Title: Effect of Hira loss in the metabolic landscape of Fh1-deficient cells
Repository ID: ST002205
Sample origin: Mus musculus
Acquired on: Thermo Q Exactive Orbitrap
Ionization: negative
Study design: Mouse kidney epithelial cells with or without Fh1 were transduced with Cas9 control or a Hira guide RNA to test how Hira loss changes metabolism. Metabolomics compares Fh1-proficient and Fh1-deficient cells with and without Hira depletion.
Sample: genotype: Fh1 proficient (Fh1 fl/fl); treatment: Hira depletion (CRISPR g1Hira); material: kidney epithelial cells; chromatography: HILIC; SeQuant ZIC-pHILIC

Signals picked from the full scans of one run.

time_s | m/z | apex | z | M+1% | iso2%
325 | 103.999 | 6.6e5 | - | - | -
325 | 152.996 | 2.2e5 | - | - | -
326 | 116.067 | 1.6e5 | - | - | -
326 | 210.077 | 1.2e5 | - | - | -
328 | 129.092 | 1.0e6 | - | - | -
328 | 259.130 | 2.9e5 | - | - | -
328 | 283.078 | 2.2e5 | - | - | -
328 | 93.019 | 9.4e4 | - | - | -
329 | 275.093 | 1.4e5 | - | - | -
331 | 235.954 | 4.3e5 | - | - | -
331 | 233.078 | 3.9e5 | - | - | -
331 | 116.067 | 2.7e5 | - | - | -
331 | 174.955 | 1.7e5 | - | - | -
332 | 377.143 | 3.2e5 | 1 | 13 | -
332 | 206.067 | 2.1e5 | - | - | -
332 | 167.054 | 1.1e5 | - | - | -
333 | 156.067 | 2.6e5 | - | - | -
333 | 325.157 | 1.7e5 | - | - | -
333 | 143.046 | 1.4e5 | - | - | -
333 | 327.160 | 1.1e5 | - | - | -
333 | 344.151 | 1.1e5 | - | - | -
333 | 261.114 | 1.1e5 | - | - | -
334 | 381.204 | 6.1e5 | - | - | -
334 | 123.902 | 4.0e5 | - | - | -
334 | 290.038 | 4.0e5 | - | - | -
334 | 232.925 | 3.4e5 | - | - | -
334 | 296.074 | 2.7e5 | - | - | -
334 | 342.135 | 2.7e5 | 1 | 29 | -
335 | 206.047 | 2.7e5 | - | - | -
335 | 76.970 | 2.3e5 | - | - | -
335 | 260.129 | 1.0e5 | - | - | -
336 | 208.935 | 2.5e5 | - | - | -
336 | 313.932 | 1.7e5 | - | - | -
338 | 173.958 | 2.4e5 | - | - | -
338 | 144.067 | 1.7e5 | - | - | -
338 | 125.900 | 1.5e5 | - | - | -
338 | 382.208 | 1.5e5 | - | - | -
338 | 315.003 | 1.0e5 | - | - | -
339 | 343.064 | 5.0e5 | - | - | -
339 | 154.948 | 4.4e5 | - | - | -
339 | 116.075 | 3.3e5 | - | - | -
339 | 312.973 | 1.4e5 | - | - | -
339 | 304.982 | 1.4e5 | - | - | -
339 | 96.978 | 1.4e5 | - | - | -
341 | 116.077 | 2.2e5 | - | - | -
341 | 132.868 | 1.0e5 | - | - | -
342 | 123.116 | 2.3e5 | - | - | -
342 | 208.993 | 1.8e5 | - | - | -
342 | 126.020 | 1.7e5 | - | - | -
342 | 117.069 | 1.7e5 | - | - | -
342 | 110.072 | 9.6e4 | - | - | -
343 | 286.971 | 1.6e5 | - | - | -
343 | 355.099 | 1.5e5 | - | - | -
346 | 167.054 | 1.0e5 | - | - | -
347 | 105.019 | 1.2e6 | - | - | -
347 | 87.045 | 1.1e6 | - | - | -
347 | 175.073 | 2.5e5 | - | - | -
347 | 144.030 | 2.5e5 | - | - | -
348 | 83.025 | 1.0e5 | - | - | -
350 | 116.080 | 1.8e5 | - | - | -
350 | 256.087 | 1.2e5 | - | - | -
354 | 93.035 | 1.2e6 | - | - | -
355 | 242.081 | 4.2e5 | - | - | -
355 | 255.035 | 3.3e5 | - | - | -
355 | 125.900 | 1.3e5 | - | - | -
355 | 332.017 | 1.2e5 | - | - | -
356 | 265.074 | 5.2e5 | 1 | 10 | -
356 | 280.104 | 1.3e5 | - | - | -
356 | 187.038 | 1.0e5 | - | - | -
357 | 311.116 | 7.1e5 | 1 | 12 | -
357 | 266.125 | 5.0e5 | 1 | 15 | 10
357 | 73.029 | 4.7e5 | - | - | -
357 | 321.167 | 3.2e5 | - | - | -
357 | 205.083 | 2.3e5 | - | - | -
357 | 310.120 | 1.7e5 | - | - | -
357 | 264.078 | 1.6e5 | - | - | -
357 | 214.057 | 1.4e5 | - | - | -
357 | 362.150 | 1.3e5 | - | - | -
357 | 254.039 | 9.6e4 | - | - | -
359 | 333.013 | 5.0e5 | 1 | 13 | -
360 | 105.019 | 1.2e6 | - | - | -
360 | 103.999 | 6.9e5 | - | - | -
360 | 187.061 | 4.1e5 | - | - | -
360 | 199.098 | 1.1e5 | - | - | -
360 | 149.046 | 1.1e5 | - | - | -
361 | 118.051 | 3.0e5 | - | - | -
361 | 164.036 | 1.9e5 | - | - | -
361 | 114.052 | 1.0e5 | - | - | -
362 | 145.062 | 1.7e5 | - | - | -
363 | 80.917 | 1.1e6 | - | - | -
363 | 215.093 | 1.7e5 | - | - | -
363 | 216.100 | 1.3e5 | - | - | -
363 | 300.040 | 1.0e5 | - | - | -
364 | 78.919 | 1.3e6 | - | - | -
364 | 288.022 | 3.5e5 | - | - | -
364 | 201.077 | 3.3e5 | - | - | -
364 | 325.145 | 1.8e5 | - | - | -
364 | 262.145 | 1.1e5 | - | - | -
364 | 200.024 | 9.8e4 | - | - | -
365 | 232.986 | 4.4e5 | - | - | -
